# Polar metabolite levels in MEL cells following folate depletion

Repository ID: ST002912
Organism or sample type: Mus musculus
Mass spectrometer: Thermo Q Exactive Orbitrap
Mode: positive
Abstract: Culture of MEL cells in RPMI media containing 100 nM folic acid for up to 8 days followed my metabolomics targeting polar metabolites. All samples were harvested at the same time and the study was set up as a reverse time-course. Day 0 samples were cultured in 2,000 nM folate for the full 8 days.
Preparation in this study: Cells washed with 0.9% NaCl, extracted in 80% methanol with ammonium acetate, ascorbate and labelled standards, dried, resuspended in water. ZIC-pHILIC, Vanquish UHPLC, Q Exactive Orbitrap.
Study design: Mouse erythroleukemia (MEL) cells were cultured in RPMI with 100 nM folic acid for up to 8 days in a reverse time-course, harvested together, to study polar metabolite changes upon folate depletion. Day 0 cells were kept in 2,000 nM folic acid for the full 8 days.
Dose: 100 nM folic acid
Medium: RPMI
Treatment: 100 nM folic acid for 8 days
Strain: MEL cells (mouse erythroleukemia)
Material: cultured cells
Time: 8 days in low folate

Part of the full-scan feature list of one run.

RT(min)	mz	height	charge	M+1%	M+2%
8.55	230.006	1.5e5	-	-	-
8.55	252.118	1.3e5	-	-	-
8.55	167.061	1.3e5	-	-	-
8.55	330.129	1.2e5	-	-	-
8.55	222.998	9.7e4	-	-	-
8.55	375.187	8.8e4	-	-	-
8.55	90.055	8.8e4	-	-	-
8.55	332.075	7.5e4	-	-	-
8.55	348.140	7.5e4	-	-	-
8.55	332.279	7.1e4	-	-	-
8.55	358.233	6.7e4	-	-	-
8.55	270.119	6.6e4	-	-	-
8.55	223.092	6.4e4	-	-	-
8.57	352.117	7.1e4	-	-	-
8.59	174.087	4.2e5	-	-	-
8.59	194.085	3.9e5	-	-	-
8.59	395.159	2.8e5	1	12	-
8.59	257.153	2.7e5	-	-	-
8.59	190.071	1.5e5	-	-	-
8.59	267.072	1.3e5	-	-	-
8.59	295.113	8.4e4	-	-	-
8.59	246.001	8.3e4	-	-	-
8.59	282.118	8.0e4	-	-	-
8.59	286.075	7.6e4	-	-	-
8.59	287.085	5.6e4	-	-	-
8.61	260.171	6.7e5	-	-	-
8.61	256.065	3.0e5	-	-	-
8.61	340.248	6.3e4	-	-	-
8.63	322.106	7.6e5	1	12	2
8.63	214.032	7.0e5	-	-	-
8.63	192.087	6.9e5	-	-	-
8.63	401.214	6.2e5	-	-	-
8.63	247.092	4.2e5	-	-	-
8.63	230.113	3.9e5	-	-	-
8.63	350.101	3.9e5	-	-	-
8.63	313.983	3.0e5	1	23	-
8.63	236.113	2.5e5	-	-	-
8.63	147.076	2.3e5	-	-	-
8.63	219.097	2.2e5	-	-	-
8.63	230.990	2.1e5	-	-	-
8.63	137.046	2.0e5	-	-	-
8.63	285.083	1.8e5	-	-	-
8.63	405.197	1.5e5	-	-	-
8.63	256.102	1.2e5	-	-	-
8.63	218.048	1.2e5	-	-	-
8.63	235.092	1.2e5	-	-	-
8.63	359.092	1.1e5	-	-	-
8.63	289.048	1.0e5	-	-	-
8.63	345.002	9.4e4	-	-	-
8.63	233.046	9.3e4	-	-	-
8.63	256.073	9.0e4	-	-	-
8.63	264.118	8.9e4	-	-	-
8.63	245.233	7.8e4	-	-	-
8.63	277.179	7.4e4	-	-	-
8.63	400.243	7.2e4	-	-	-
8.63	296.024	6.9e4	-	-	-
8.63	358.043	6.9e4	-	-	-
8.63	241.059	6.2e4	-	-	-
8.63	372.083	6.2e4	-	-	-
8.63	271.226	6.2e4	-	-	-
8.63	330.058	6.0e4	-	-	-
8.63	297.242	5.8e4	-	-	-
8.63	733.555	5.4e4	-	-	-
8.65	346.124	1.2e5	-	-	-
8.67	191.066	6.3e5	-	-	-
8.67	144.029	3.3e5	-	-	-
8.67	314.034	3.3e5	-	-	-
8.67	233.026	3.1e5	-	-	-
8.67	215.016	3.1e5	-	-	-
8.67	329.105	2.5e5	-	-	-
8.67	258.044	2.0e5	-	-	-
8.67	720.018	1.5e5	-	-	-
8.67	166.071	1.3e5	-	-	-
8.67	231.097	1.2e5	-	-	-
8.67	252.124	1.2e5	-	-	-
8.67	189.051	1.1e5	-	-	-
8.67	178.035	1.1e5	-	-	-
8.67	234.108	1.0e5	-	-	-
8.67	312.986	1.0e5	-	-	-
8.67	313.038	9.9e4	-	-	-
8.67	313.050	9.4e4	-	-	-
8.67	341.081	8.6e4	-	-	-
8.67	392.012	7.4e4	-	-	-
8.67	195.088	7.0e4	-	-	-
8.67	257.048	6.6e4	-	-	-
8.67	311.185	6.4e4	-	-	-
8.67	309.129	6.2e4	-	-	-
8.67	341.044	5.7e4	-	-	-
8.67	288.005	5.7e4	-	-	-
8.67	426.141	5.6e4	-	-	-
8.67	256.821	5.4e4	-	-	-
8.69	314.084	2.4e5	-	-	-
8.70	122.027	5.6e5	-	-	-
8.70	147.029	3.7e5	-	-	-
8.70	360.140	3.5e5	1	19	-
8.70	191.103	3.1e5	-	-	-
8.70	173.056	2.9e5	-	-	-
8.70	308.091	2.8e5	1	17	-
8.70	181.038	2.8e5	-	-	-
8.70	215.066	2.6e5	-	-	-
8.70	311.090	2.4e5	-	-	-
8.70	362.101	2.1e5	-	-	-
8.70	718.021	2.0e5	-	-	-
8.70	203.066	1.9e5	-	-	-
8.70	332.044	1.8e5	-	-	-
8.70	157.013	1.8e5	-	-	-
8.70	128.034	1.7e5	-	-	-
8.70	168.961	1.6e5	-	-	-
8.70	402.218	1.4e5	-	-	-
8.70	380.048	1.3e5	-	-	-
8.70	344.206	1.1e5	-	-	-
8.70	398.109	1.0e5	-	-	-
8.70	323.000	9.4e4	-	-	-
8.70	266.142	7.9e4	-	-	-
8.70	355.368	7.9e4	-	-	-
8.70	452.044	7.7e4	-	-	-
8.70	278.013	6.7e4	-	-	-
8.70	333.150	6.6e4	-	-	-
8.70	266.032	5.8e4	-	-	-
8.70	410.074	5.6e4	-	-	-
8.72	339.139	1.4e5	-	-	-
8.72	414.177	8.4e4	-	-	-
8.72	412.105	6.9e4	-	-	-
8.72	306.029	6.8e4	-	-	-
8.74	292.102	7.1e5	1	15	-
8.74	224.093	6.7e5	-	-	-
8.74	301.074	6.6e5	-	-	-
8.74	162.076	6.6e5	-	-	-
8.74	721.054	6.2e5	-	-	-
8.74	111.008	6.1e5	-	-	-
8.74	393.050	6.0e5	-	-	-
8.74	127.039	5.3e5	-	-	-
8.74	391.053	4.9e5	-	-	-
8.74	163.060	4.3e5	-	-	-
8.74	503.050	3.9e5	-	-	-
8.74	144.065	3.4e5	-	-	-
8.74	275.135	3.3e5	-	-	-
8.74	552.059	3.1e5	-	-	-
8.74	307.026	3.0e5	-	-	-
8.74	79.229	2.7e5	-	-	-
8.74	79.007	2.3e5	-	-	-
8.74	716.024	2.3e5	-	-	-
8.74	227.132	2.3e5	-	-	-
8.74	79.451	2.3e5	-	-	-
8.74	605.062	2.1e5	-	-	-
8.74	607.059	1.9e5	-	-	-
8.74	223.097	1.7e5	-	-	-
8.74	976.077	1.7e5	-	-	-
8.74	126.034	1.6e5	-	-	-
8.74	466.057	1.5e5	-	-	-
8.74	343.005	1.5e5	-	-	-
8.74	129.018	1.4e5	-	-	-
8.74	386.146	1.3e5	-	-	-
8.74	397.045	1.1e5	-	-	-
8.74	408.079	1.1e5	-	-	-
8.74	310.310	1.1e5	-	-	-
8.74	416.225	1.0e5	-	-	-
8.74	352.320	9.0e4	-	-	-
8.74	341.008	8.6e4	-	-	-
8.74	328.113	8.4e4	-	-	-
8.74	269.211	8.3e4	-	-	-
8.74	439.218	7.9e4	-	-	-
8.74	304.067	7.9e4	-	-	-
8.74	339.047	7.7e4	-	-	-
8.74	425.157	7.5e4	-	-	-
8.74	474.104	7.2e4	-	-	-
8.74	415.211	6.0e4	-	-	-
8.76	450.047	2.7e5	-	-	-
8.78	310.112	7.2e5	-	-	-
8.78	332.146	7.1e5	-	-	-
8.78	383.115	6.6e5	-	-	-
8.78	311.108	3.2e5	-	-	-
8.78	395.047	3.2e5	-	-	-
8.78	289.041	2.8e5	-	-	-
8.78	389.056	2.6e5	-	-	-
8.78	344.041	2.3e5	-	-	-
8.78	330.139	1.7e5	-	-	-
8.78	79.450	1.6e5	-	-	-
8.78	327.103	1.2e5	-	-	-
8.80	422.050	4.9e5	-	-	-
8.80	388.080	2.1e5	-	-	-
8.82	86.095	6.9e5	-	-	-
8.82	164.085	6.7e5	-	-	-
8.82	269.094	4.7e5	-	-	-
8.82	412.117	4.3e5	-	-	-
8.82	524.136	4.2e5	-	-	-
8.82	457.125	4.2e5	-	-	-
8.82	518.038	3.5e5	-	-	-
8.82	375.198	2.9e5	-	-	-
8.82	475.148	2.7e5	-	-	-
8.82	447.050	2.7e5	-	-	-
8.82	476.133	1.9e5	-	-	-
8.82	284.113	1.8e5	-	-	-
8.84	304.586	6.8e5	-	-	-
8.84	457.140	3.6e5	-	-	-
8.84	292.156	1.7e5	-	-	-
8.85	344.072	7.3e5	-	-	-
8.87	397.646	3.1e5	-	-	-
8.89	443.168	5.6e5	-	-	-
8.89	166.062	5.4e5	-	-	-
